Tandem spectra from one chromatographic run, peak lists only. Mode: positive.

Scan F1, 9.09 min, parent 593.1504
Minor (up to 10%): 315.091,329.109
Moderate (10 to 50%): 207.068,346.103,593.142
Major (over 50%): 345.099

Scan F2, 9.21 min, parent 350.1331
Moderate (10 to 50%): 99.042,133.101,197.116,201.031,215.102,251.087,261.113,269.094,315.107
Major (over 50%): 179.107

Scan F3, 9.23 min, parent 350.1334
Moderate (10 to 50%): 85.065,99.046,105.072,133.106,180.111,201.029,269.099,279.072
Major (over 50%): 179.107,197.116

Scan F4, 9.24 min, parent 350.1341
Moderate (10 to 50%): 85.065,99.045,133.102,151.110,180.110,197.119,201.031,243.101,269.095
Major (over 50%): 179.107

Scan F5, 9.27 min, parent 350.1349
Moderate (10 to 50%): 85.066,99.039,105.070,133.099,151.112,197.114,201.031,251.080,269.086
Major (over 50%): 179.109

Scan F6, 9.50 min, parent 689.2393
Minor (up to 10%): 356.094,363.090,525.492,671.243
Moderate (10 to 50%): 149.096,362.100
Major (over 50%): 361.090

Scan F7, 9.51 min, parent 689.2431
Minor (up to 10%): 81.072,207.066,311.150,362.163,671.363,672.249
Moderate (10 to 50%): 149.099,362.098,671.236
Major (over 50%): 361.092

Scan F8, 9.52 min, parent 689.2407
Minor (up to 10%): 81.072,149.095,167.101,363.095,672.235
Moderate (10 to 50%): 362.092,671.230
Major (over 50%): 361.091

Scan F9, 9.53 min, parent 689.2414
Minor (up to 10%): 167.105,671.234,672.244
Moderate (10 to 50%): 149.096,362.093
Major (over 50%): 361.092

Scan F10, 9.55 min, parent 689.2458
Minor (up to 10%): 167.107,311.147,672.248
Moderate (10 to 50%): 149.100,362.097,671.231
Major (over 50%): 361.092

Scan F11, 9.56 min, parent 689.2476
Minor (up to 10%): 167.111,293.135,311.145,671.288
Moderate (10 to 50%): 149.096,362.093,671.227,672.242
Major (over 50%): 361.092

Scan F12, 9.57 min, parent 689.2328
Minor (up to 10%): 150.101,167.104,672.259
Moderate (10 to 50%): 149.092,362.096,671.225
Major (over 50%): 361.092

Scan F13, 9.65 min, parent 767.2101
Minor (up to 10%): 147.039,209.082,277.074,277.125,613.149,614.177,760.412
Moderate (10 to 50%): 163.039,208.073
Major (over 50%): 207.066

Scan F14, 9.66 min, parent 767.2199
Minor (up to 10%): 614.228,767.218
Moderate (10 to 50%): 163.039,208.066
Major (over 50%): 207.065

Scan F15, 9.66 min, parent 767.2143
Minor (up to 10%): 175.037,207.153,277.071,337.127,613.168
Moderate (10 to 50%): 163.038,208.068
Major (over 50%): 207.064

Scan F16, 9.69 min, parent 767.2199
Minor (up to 10%): 175.040,191.071,277.071,319.081,613.161,614.145,767.228
Moderate (10 to 50%): 163.041,208.067
Major (over 50%): 207.065

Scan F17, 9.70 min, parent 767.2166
Minor (up to 10%): 175.040,209.062,277.078,319.073,613.171
Moderate (10 to 50%): 163.038,208.066
Major (over 50%): 207.064

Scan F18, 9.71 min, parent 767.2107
Minor (up to 10%): 191.069,277.076,319.079,613.160,767.209
Moderate (10 to 50%): 163.042,208.069
Major (over 50%): 207.066

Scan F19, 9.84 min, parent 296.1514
Minor (up to 10%): 81.033,105.070,111.044,123.078,197.092
Moderate (10 to 50%): 109.065,113.024,133.066,152.077
Major (over 50%): 151.077

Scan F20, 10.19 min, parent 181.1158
Moderate (10 to 50%): 79.054,81.069,91.055,95.088,105.069,163.112
Major (over 50%): 93.070,107.086,121.101,135.116

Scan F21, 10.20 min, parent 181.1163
Moderate (10 to 50%): 77.039,79.055,91.053,95.086,105.069,163.110
Major (over 50%): 93.071,107.086,121.101,135.117

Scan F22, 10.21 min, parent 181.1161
Moderate (10 to 50%): 79.054,81.069,91.055,95.086,105.071,121.102,163.112
Major (over 50%): 93.070,107.086,135.116

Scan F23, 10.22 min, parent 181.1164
Moderate (10 to 50%): 79.055,91.054,95.086,105.071,145.102,163.111
Major (over 50%): 93.070,107.086,121.100,135.117

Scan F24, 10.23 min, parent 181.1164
Moderate (10 to 50%): 79.053,91.055,95.086,105.070,121.063,121.101,163.112
Major (over 50%): 93.070,107.085,135.117

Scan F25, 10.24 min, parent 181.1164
Moderate (10 to 50%): 79.055,81.069,91.053,95.085,105.070,121.101,135.118,163.111
Major (over 50%): 93.070,107.085

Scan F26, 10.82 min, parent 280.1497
Moderate (10 to 50%): 81.034,97.030,105.071,135.081,148.086,159.078,199.113,227.106
Major (over 50%): 133.065,147.080

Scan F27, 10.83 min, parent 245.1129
Moderate (10 to 50%): 81.034,91.054,97.029,117.071,119.086,129.072,143.083,147.080
Major (over 50%): 105.070,133.066

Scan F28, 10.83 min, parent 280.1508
Moderate (10 to 50%): 81.033,97.028,105.072,129.068,135.081,137.060,146.070,199.113
Major (over 50%): 133.065,147.080

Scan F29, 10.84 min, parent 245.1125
Moderate (10 to 50%): 81.071,91.054,119.085,129.070,146.073,147.081
Major (over 50%): 81.032,97.028,105.070,133.064

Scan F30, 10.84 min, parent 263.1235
Moderate (10 to 50%): 81.034,91.054,97.028,119.085,129.070,135.080,146.073
Major (over 50%): 105.070,133.065,147.080

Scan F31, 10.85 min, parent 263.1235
Moderate (10 to 50%): 81.033,91.055,97.029,119.086,129.069,135.080,146.072
Major (over 50%): 105.070,133.064,147.080

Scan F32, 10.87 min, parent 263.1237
Moderate (10 to 50%): 81.034,91.054,97.029,119.085,129.070,135.080,146.073
Major (over 50%): 105.070,133.065,147.080

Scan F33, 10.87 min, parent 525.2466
Minor (up to 10%): 135.081,137.059,195.102,199.111,227.106
Moderate (10 to 50%): 133.065,147.081,246.120,263.125
Major (over 50%): 245.117

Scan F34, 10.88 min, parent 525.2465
Minor (up to 10%): 135.080,137.061,195.101,199.113,227.107
Moderate (10 to 50%): 133.064,147.080,246.120,263.129
Major (over 50%): 245.117

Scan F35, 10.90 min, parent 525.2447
Minor (up to 10%): 135.080,137.060,195.101,199.111,227.107
Moderate (10 to 50%): 133.064,147.080,246.120,263.127
Major (over 50%): 245.117

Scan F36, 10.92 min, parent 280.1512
Moderate (10 to 50%): 81.033,97.029,105.070,129.070,135.081,137.060,199.113,227.107
Major (over 50%): 133.064,147.081

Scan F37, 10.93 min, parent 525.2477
Minor (up to 10%): 135.079,137.059,195.100,227.105
Moderate (10 to 50%): 133.066,147.081,246.121,247.133,263.129
Major (over 50%): 245.117

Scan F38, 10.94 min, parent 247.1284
Moderate (10 to 50%): 91.055,117.070,131.085,133.064,143.085,145.100,159.080,173.097
Major (over 50%): 81.034,105.070

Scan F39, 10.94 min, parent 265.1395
Moderate (10 to 50%): 91.054,129.070,131.085,145.100,147.081,159.079
Major (over 50%): 81.033,105.070,133.065,173.096

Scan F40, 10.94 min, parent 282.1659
Moderate (10 to 50%): 105.070,131.085,133.100,147.080,159.081,201.129,247.133
Major (over 50%): 81.033,133.064,173.097

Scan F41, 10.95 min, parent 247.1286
Moderate (10 to 50%): 91.055,117.070,131.086,133.065,155.086,159.079
Major (over 50%): 81.034,105.070,145.100,173.096

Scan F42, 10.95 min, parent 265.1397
Moderate (10 to 50%): 99.044,131.085,133.099,145.100,155.085,159.080
Major (over 50%): 81.033,105.070,133.065,173.096

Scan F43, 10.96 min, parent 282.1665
Moderate (10 to 50%): 99.044,105.070,133.097,145.101,159.080,201.127,247.133
Major (over 50%): 81.034,133.064,173.096

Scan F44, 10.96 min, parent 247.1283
Moderate (10 to 50%): 117.069,131.085,133.065,143.085,155.085,159.081
Major (over 50%): 81.033,105.070,145.100,173.096

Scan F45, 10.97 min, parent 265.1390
Moderate (10 to 50%): 99.044,131.086,133.098,145.065,145.101,159.080
Major (over 50%): 81.033,105.070,133.065,173.096

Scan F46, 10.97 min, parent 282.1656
Moderate (10 to 50%): 99.043,105.070,133.098,145.101,201.128,229.123,247.134
Major (over 50%): 81.033,133.065,173.096

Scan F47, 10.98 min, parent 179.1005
Moderate (10 to 50%): 79.053,81.068,91.054,93.070,95.085,119.083,123.080,133.099,134.103
Major (over 50%): 105.069

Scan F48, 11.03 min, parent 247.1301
Moderate (10 to 50%): 117.069,131.085,133.065,143.086,155.086,159.080
Major (over 50%): 81.033,105.070,145.101,173.096

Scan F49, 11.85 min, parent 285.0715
Minor (up to 10%): 91.051,167.029,270.056,271.034
Moderate (10 to 50%): 242.058
Major (over 50%): 285.073

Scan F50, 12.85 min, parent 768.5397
Minor (up to 10%): 378.267
Moderate (10 to 50%): 377.259,394.288
Major (over 50%): 376.259,393.286

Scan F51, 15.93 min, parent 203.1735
Moderate (10 to 50%): 67.054,81.070,91.054,95.084,107.086,109.099,133.100
Major (over 50%): 105.069,119.085,147.118

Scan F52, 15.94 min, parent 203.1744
Moderate (10 to 50%): 67.053,81.069,91.054,93.070,95.086,109.102,119.085,133.102
Major (over 50%): 105.070,147.117

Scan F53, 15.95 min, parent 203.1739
Moderate (10 to 50%): 67.055,81.070,91.054,93.070,95.086,109.099,133.101
Major (over 50%): 105.069,119.085,147.116

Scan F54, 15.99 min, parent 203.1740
Moderate (10 to 50%): 67.054,81.071,91.055,95.086,107.085,109.100,119.085,133.100,147.116
Major (over 50%): 105.070

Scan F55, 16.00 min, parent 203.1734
Moderate (10 to 50%): 67.054,81.069,93.070,95.085,109.100,119.086,133.101
Major (over 50%): 91.055,105.070,147.116

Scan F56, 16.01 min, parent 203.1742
Moderate (10 to 50%): 67.054,81.071,91.055,93.070,95.086,107.087,119.086,133.101
Major (over 50%): 105.069,147.116

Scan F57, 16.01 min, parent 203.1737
Moderate (10 to 50%): 79.054,81.069,91.055,93.069,95.086,109.101,133.101
Major (over 50%): 105.070,119.086,147.117

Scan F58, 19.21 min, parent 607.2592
Minor (up to 10%): 135.125,195.096,547.252
Major (over 50%): 607.253

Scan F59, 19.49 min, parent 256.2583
Minor (up to 10%): 83.052
Moderate (10 to 50%): 71.086,74.058,89.077,95.089,97.063,116.108
Major (over 50%): 88.075,102.093

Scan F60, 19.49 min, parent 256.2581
Moderate (10 to 50%): 69.071,71.085,74.058,83.083,89.083,116.107,130.126,144.140
Major (over 50%): 88.075,102.090

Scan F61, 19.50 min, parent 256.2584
Minor (up to 10%): 69.072,89.079,100.074,116.113,156.155
Moderate (10 to 50%): 71.083,74.062,102.090
Major (over 50%): 88.075,256.262

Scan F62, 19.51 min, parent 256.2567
Minor (up to 10%): 95.037
Moderate (10 to 50%): 69.070,71.084,72.084,74.059,97.099,116.105,130.121
Major (over 50%): 88.076,102.092

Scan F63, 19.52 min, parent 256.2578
Moderate (10 to 50%): 71.083,74.058,85.097,86.066,97.110,100.074,116.108,158.153
Major (over 50%): 88.076,102.091

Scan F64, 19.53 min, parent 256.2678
Minor (up to 10%): 115.077,145.084
Moderate (10 to 50%): 69.069,71.085,74.060,85.110,116.105,130.120
Major (over 50%): 88.074,102.093

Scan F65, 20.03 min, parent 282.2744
Moderate (10 to 50%): 67.054,81.069,95.085,100.075,111.080,114.092,121.099
Major (over 50%): 69.069,83.086,97.100

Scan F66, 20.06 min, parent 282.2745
Moderate (10 to 50%): 71.086,81.070,86.059,95.086,97.063,100.075,114.091
Major (over 50%): 69.070,83.086,97.100

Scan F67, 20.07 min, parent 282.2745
Moderate (10 to 50%): 71.085,81.069,93.070,95.085,100.076,111.081,121.100
Major (over 50%): 69.070,83.086,97.101

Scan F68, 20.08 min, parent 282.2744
Moderate (10 to 50%): 71.084,81.070,97.067,100.076,111.118,114.090
Major (over 50%): 69.070,83.085,95.085,97.100

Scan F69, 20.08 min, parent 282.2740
Moderate (10 to 50%): 71.085,81.069,85.100,95.084,100.075,111.081,121.101
Major (over 50%): 69.069,83.085,97.101

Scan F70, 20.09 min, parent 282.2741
Moderate (10 to 50%): 71.086,81.069,86.059,95.085,97.065,100.075,111.082
Major (over 50%): 69.069,83.086,97.101

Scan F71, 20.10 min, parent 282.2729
Moderate (10 to 50%): 81.069,95.085,97.066,97.100,100.077,107.084,114.091,121.100
Major (over 50%): 69.070,83.086

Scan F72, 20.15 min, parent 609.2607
Major (over 50%): 149.122,201.168,365.278,591.238,591.340

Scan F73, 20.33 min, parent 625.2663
Minor (up to 10%): 128.116,175.144,291.191,492.236,521.249,539.298,608.733
Major (over 50%): 625.265

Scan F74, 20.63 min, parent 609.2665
Minor (up to 10%): 591.216,591.273,591.342
Major (over 50%): 609.266

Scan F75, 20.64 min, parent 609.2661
Minor (up to 10%): 531.228,592.256,607.433
Moderate (10 to 50%): 591.251
Major (over 50%): 609.266

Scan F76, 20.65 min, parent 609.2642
Minor (up to 10%): 532.263,573.894,592.266,592.338
Moderate (10 to 50%): 591.246
Major (over 50%): 609.268

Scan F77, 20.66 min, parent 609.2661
Minor (up to 10%): 531.244,591.270,592.263
Major (over 50%): 609.269

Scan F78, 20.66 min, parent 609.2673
Minor (up to 10%): 531.230,549.244,559.226,577.216,591.420,592.244
Moderate (10 to 50%): 591.266
Major (over 50%): 609.268

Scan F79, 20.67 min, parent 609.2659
Minor (up to 10%): 486.009,531.242,532.218,532.260,550.259,559.229,577.238,592.261
Moderate (10 to 50%): 591.269
Major (over 50%): 609.269

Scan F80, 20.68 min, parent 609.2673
Minor (up to 10%): 494.323,515.223,531.229,549.224,551.265,559.241,592.263,592.444
Moderate (10 to 50%): 591.259
Major (over 50%): 609.271

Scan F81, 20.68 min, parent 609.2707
Minor (up to 10%): 334.391,531.246,532.263,549.233,559.244,577.250,592.249,593.287
Moderate (10 to 50%): 591.263
Major (over 50%): 609.269

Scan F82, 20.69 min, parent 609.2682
Minor (up to 10%): 362.176,445.249,531.237,532.238,559.223,560.250,577.246,592.263
Moderate (10 to 50%): 591.256
Major (over 50%): 609.269

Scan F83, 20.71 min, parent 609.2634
Minor (up to 10%): 531.214,532.233,549.236,550.250,559.228,579.350,591.472,592.252
Moderate (10 to 50%): 591.257
Major (over 50%): 609.268

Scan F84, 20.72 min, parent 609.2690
Minor (up to 10%): 468.191,485.235,493.304,531.233,531.290,559.257,592.258,593.267
Moderate (10 to 50%): 591.251
Major (over 50%): 609.268

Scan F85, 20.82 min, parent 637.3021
Minor (up to 10%): 337.018,445.724,469.119,525.169,526.184,583.249
Moderate (10 to 50%): 582.245
Major (over 50%): 581.247,637.303

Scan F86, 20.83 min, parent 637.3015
Minor (up to 10%): 337.015,393.081,525.171,525.251,583.248
Moderate (10 to 50%): 582.242
Major (over 50%): 581.240,637.300

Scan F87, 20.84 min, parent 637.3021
Minor (up to 10%): 393.092,525.179,526.182,583.251,584.251
Moderate (10 to 50%): 582.244
Major (over 50%): 581.239,637.302

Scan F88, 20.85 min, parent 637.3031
Minor (up to 10%): 337.024,393.096,525.176,583.261
Moderate (10 to 50%): 582.251
Major (over 50%): 581.241,637.302

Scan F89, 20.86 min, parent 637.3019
Minor (up to 10%): 393.099,525.184,526.176,583.246
Moderate (10 to 50%): 582.243
Major (over 50%): 581.243,637.304

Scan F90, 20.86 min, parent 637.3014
Minor (up to 10%): 393.092,526.184,583.247
Moderate (10 to 50%): 525.175,582.244
Major (over 50%): 581.244,637.304

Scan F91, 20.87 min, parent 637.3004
Minor (up to 10%): 147.123,337.021,393.093,527.174,583.259
Moderate (10 to 50%): 525.180,582.245
Major (over 50%): 581.239,637.302

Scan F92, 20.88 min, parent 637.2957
Minor (up to 10%): 189.154,337.022,583.239
Moderate (10 to 50%): 393.084,525.177,582.250
Major (over 50%): 581.240,637.304

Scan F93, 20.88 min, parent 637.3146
Minor (up to 10%): 161.135,337.033,393.092,526.184,582.339,583.245
Moderate (10 to 50%): 525.175,582.245
Major (over 50%): 581.242

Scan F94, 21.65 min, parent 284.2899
Moderate (10 to 50%): 71.089,81.069,83.086,85.100,89.076,97.099,186.188,191.196
Major (over 50%): 88.074,102.091

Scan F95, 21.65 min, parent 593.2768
Minor (up to 10%): 534.260,551.403,559.639
Moderate (10 to 50%): 533.266
Major (over 50%): 593.273

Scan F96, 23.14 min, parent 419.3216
Minor (up to 10%): 121.066,135.141,197.115
Moderate (10 to 50%): 93.068,107.087,133.102,135.114,161.093,180.109
Major (over 50%): 179.106

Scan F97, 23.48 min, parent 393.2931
Minor (up to 10%): 149.025,150.026,378.259
Moderate (10 to 50%): 376.368,377.261
Major (over 50%): 376.259

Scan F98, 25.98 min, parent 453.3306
Moderate (10 to 50%): 188.042,453.335
Major (over 50%): 187.036

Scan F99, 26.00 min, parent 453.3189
Minor (up to 10%): 205.048
Moderate (10 to 50%): 188.040
Major (over 50%): 187.036

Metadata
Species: Eremophila anomala
Acquired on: micrOTOF-Q II
Study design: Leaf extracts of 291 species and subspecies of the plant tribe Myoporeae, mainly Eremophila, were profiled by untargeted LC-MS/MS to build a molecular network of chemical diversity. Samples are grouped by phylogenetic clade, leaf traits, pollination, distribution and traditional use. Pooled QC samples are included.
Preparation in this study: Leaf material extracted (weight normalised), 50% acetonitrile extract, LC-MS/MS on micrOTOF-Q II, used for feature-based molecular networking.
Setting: eremean
Phylogenetic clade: h10
Material: leaf extract
Project: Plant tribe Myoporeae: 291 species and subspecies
